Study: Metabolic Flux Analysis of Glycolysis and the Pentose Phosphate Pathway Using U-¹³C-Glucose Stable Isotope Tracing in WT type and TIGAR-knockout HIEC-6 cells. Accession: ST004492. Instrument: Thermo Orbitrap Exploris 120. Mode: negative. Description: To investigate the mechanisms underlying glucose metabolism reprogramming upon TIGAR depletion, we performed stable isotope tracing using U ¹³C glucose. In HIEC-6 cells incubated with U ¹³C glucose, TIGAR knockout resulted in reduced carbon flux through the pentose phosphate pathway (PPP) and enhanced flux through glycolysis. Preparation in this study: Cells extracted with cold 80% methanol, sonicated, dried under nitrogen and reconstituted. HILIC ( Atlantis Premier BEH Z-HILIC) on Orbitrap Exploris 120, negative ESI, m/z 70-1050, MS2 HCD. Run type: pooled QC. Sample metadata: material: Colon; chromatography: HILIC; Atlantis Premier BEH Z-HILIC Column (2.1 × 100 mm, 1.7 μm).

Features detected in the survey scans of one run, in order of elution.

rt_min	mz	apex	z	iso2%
6.54	239.871	3.6e4	-	-
6.54	337.796	3.1e4	-	-
6.54	160.893	2.8e4	-	-
6.55	240.871	8.1e4	-	-
6.55	238.912	7.4e4	-	-
6.55	237.871	6.6e4	-	-
6.55	194.934	2.4e4	-	-
6.56	316.890	2.1e5	1	11
6.56	353.004	5.4e4	-	-
6.56	315.894	5.3e4	-	-
6.56	298.879	5.3e4	1	-
6.56	230.151	3.7e4	-	-
6.56	274.950	3.5e4	-	-
6.56	375.860	2.3e4	-	-
6.56	310.916	2.3e4	-	-
6.57	376.857	9.4e4	1	8
6.57	340.926	8.7e4	-	-
6.57	388.893	8.7e4	-	-
6.57	394.868	2.5e4	-	-
6.58	160.938	2.4e4	-	-
6.59	160.038	1.3e5	-	-
6.59	161.022	1.1e5	-	-
6.59	372.927	5.7e4	-	-
6.59	275.872	5.3e4	-	-
6.59	250.976	4.4e4	-	-
6.59	198.893	4.1e4	-	-
6.59	288.979	3.8e4	-	-
6.59	352.848	3.6e4	-	-
6.59	157.039	3.3e4	-	-
6.59	227.074	3.2e4	-	-
6.59	231.069	3.2e4	-	-
6.59	217.066	3.0e4	-	-
6.59	163.026	2.6e4	-	-
6.59	160.026	2.5e4	-	-
6.59	303.083	2.4e4	-	-
6.59	173.046	2.4e4	-	-
6.60	269.436	2.0e5	-	-
6.60	251.962	9.5e4	2	-
6.60	284.911	9.4e4	-	-
6.60	298.130	7.4e4	-	-
6.60	273.002	5.0e4	-	-
6.60	165.040	2.3e4	-	-
6.60	395.964	2.3e4	-	-
6.61	173.009	1.5e5	1	-
6.61	232.954	1.3e5	-	-
6.61	159.939	1.1e5	1	-
6.61	256.862	1.0e5	-	-
6.61	179.046	9.1e4	-	-
6.61	184.986	8.8e4	1	-
6.61	392.903	8.6e4	1	14
6.61	210.088	8.5e4	-	-
6.61	240.051	8.4e4	1	-
6.61	394.966	7.5e4	-	-
6.61	286.050	6.7e4	-	-
6.61	179.884	6.0e4	1	-
6.61	268.937	5.7e4	-	-
6.61	326.043	5.3e4	-	-
6.61	393.968	4.2e4	-	-
6.61	288.066	4.0e4	-	-
6.61	296.063	2.1e5	2	-
6.61	363.991	2.1e5	1	16
6.61	302.052	1.3e5	1	-
6.61	264.926	7.2e4	-	-
6.61	316.060	5.9e4	2	-
6.61	316.973	5.7e4	-	-
6.61	334.838	5.4e4	1	-
6.61	175.018	4.9e4	-	-
6.61	359.980	4.9e4	-	-
6.61	195.051	4.9e4	-	-
6.61	160.007	4.7e4	-	-
6.61	320.062	4.5e4	-	-
6.61	203.050	4.2e4	-	-
6.61	360.979	4.0e4	-	-
6.61	246.937	4.0e4	-	-
6.61	226.083	3.8e4	-	-
6.61	185.057	2.7e4	-	-
6.61	344.020	2.3e4	2	-
6.62	234.949	4.8e4	-	-
6.62	254.982	4.6e4	-	-
6.62	266.921	2.9e4	-	-
6.63	197.895	1.6e5	-	-
6.63	236.987	4.9e4	-	-
6.63	268.507	3.9e4	-	-
6.63	234.914	3.4e4	-	-
6.63	294.993	3.1e4	-	-
6.63	244.952	3.0e4	-	-
6.63	294.932	2.3e4	-	-
6.64	226.942	1.1e5	-	-
6.64	324.915	7.3e4	1	-
6.64	156.936	5.8e4	-	-
6.64	184.955	4.0e4	-	-
6.64	176.890	3.4e4	-	-
6.64	228.051	2.6e4	-	-
6.65	266.900	1.3e5	1	-
6.65	171.030	6.9e4	-	-
6.65	286.068	5.7e4	-	-
6.65	257.007	3.0e4	-	-
6.65	269.936	2.6e4	-	-
6.65	189.040	1.5e5	1	-
6.65	318.094	4.1e4	-	-
6.66	316.890	2.2e5	1	11
6.66	388.893	7.7e4	1	17
6.66	315.894	6.1e4	-	-
6.67	298.879	5.1e4	1	-
6.67	316.779	4.6e4	1	-
6.68	350.860	1.7e5	-	-
6.68	296.999	6.5e4	-	-
6.68	200.859	2.7e4	-	-
6.68	336.796	2.4e4	-	-
6.70	276.820	1.3e5	-	-
6.70	282.958	7.0e4	-	-
6.70	340.796	5.4e4	-	-
6.70	277.820	3.7e4	-	-
6.70	377.914	3.3e4	-	-
6.70	334.798	3.1e4	1	-
6.70	352.858	2.3e4	-	-
6.71	292.837	1.1e5	1	-
6.71	372.808	2.8e4	-	-
6.72	200.955	3.9e4	-	-
6.72	178.911	2.6e4	-	-
6.73	161.914	7.7e4	-	-
6.73	296.828	7.5e4	1	-
6.73	194.976	2.3e4	-	-
6.73	290.967	7.2e4	-	-
6.73	337.796	3.7e4	-	-
6.74	338.795	3.6e4	-	-
6.74	323.028	2.6e4	-	-
6.75	212.911	5.8e4	-	-
6.78	177.903	1.2e5	-	-
6.80	160.038	1.4e5	1	-
6.80	161.022	1.1e5	-	-
6.80	174.955	3.6e4	-	-
6.80	157.039	3.4e4	-	-
6.80	217.066	2.9e4	-	-
6.80	159.043	2.8e4	-	-
6.80	174.982	2.8e4	-	-
6.80	277.089	2.7e4	-	-
6.81	195.051	4.4e4	-	-
6.81	193.019	2.5e4	-	-
6.82	289.045	1.6e5	-	-
6.82	291.040	6.5e4	1	-
6.82	258.082	5.8e4	-	-
6.82	195.086	4.1e4	-	-
6.82	273.029	3.7e4	-	-
6.82	178.984	3.3e4	-	-
6.82	178.072	2.5e4	-	-
6.82	211.029	2.4e4	-	-
6.83	156.078	2.2e5	1	-
6.83	293.063	1.2e5	1	-
6.83	232.925	4.4e4	-	-
6.83	327.001	2.5e4	-	-
6.84	194.896	1.1e5	-	-
6.84	273.016	4.7e4	-	-
6.84	265.998	3.2e4	-	-
6.84	290.043	2.2e5	-	-
6.84	231.063	1.0e5	1	34
6.84	337.110	3.7e4	-	-
6.84	174.102	3.6e4	-	-
6.84	372.046	2.5e4	-	-
6.86	178.060	3.0e4	-	-
6.86	397.048	2.6e4	-	-
6.88	240.968	2.3e4	-	-
6.89	160.038	1.2e5	-	-
6.89	161.022	1.2e5	-	-
6.89	160.026	2.9e4	-	-
6.89	217.066	2.8e4	-	-
6.89	227.074	2.5e4	-	-
6.89	159.043	2.4e4	-	-
6.89	157.039	2.3e4	-	-
6.92	177.958	2.5e4	-	-
6.93	178.973	3.3e4	-	-
6.93	237.973	2.5e4	-	-
6.96	190.986	1.2e5	-	-
6.97	370.922	5.5e4	-	-
6.97	320.839	3.1e4	1	-
6.97	295.911	3.1e4	-	-
6.97	376.917	2.7e4	-	-
6.99	192.981	4.5e4	-	-
6.99	196.894	2.4e4	-	-
6.99	214.906	2.4e4	-	-
7.00	292.836	3.9e4	-	-
7.00	213.926	3.2e4	-	-
7.00	168.920	3.1e4	-	-
7.00	175.962	6.1e4	-	-
7.00	276.820	5.5e4	-	-
7.00	317.976	4.5e4	-	-
7.00	340.796	3.3e4	1	55
7.00	288.899	2.9e4	-	-
7.00	212.927	2.4e4	-	-
7.00	189.864	2.4e4	-	-
7.01	213.908	8.6e4	-	-
7.03	316.979	3.0e4	-	-
7.04	238.969	8.0e4	-	-
7.05	197.910	4.8e4	-	-
7.07	194.915	1.7e5	1	-
7.07	194.921	5.5e4	-	-
7.07	381.996	2.5e4	-	-
7.08	323.056	3.8e4	-	-
7.08	194.924	3.3e4	-	-
7.08	160.038	1.3e5	-	-
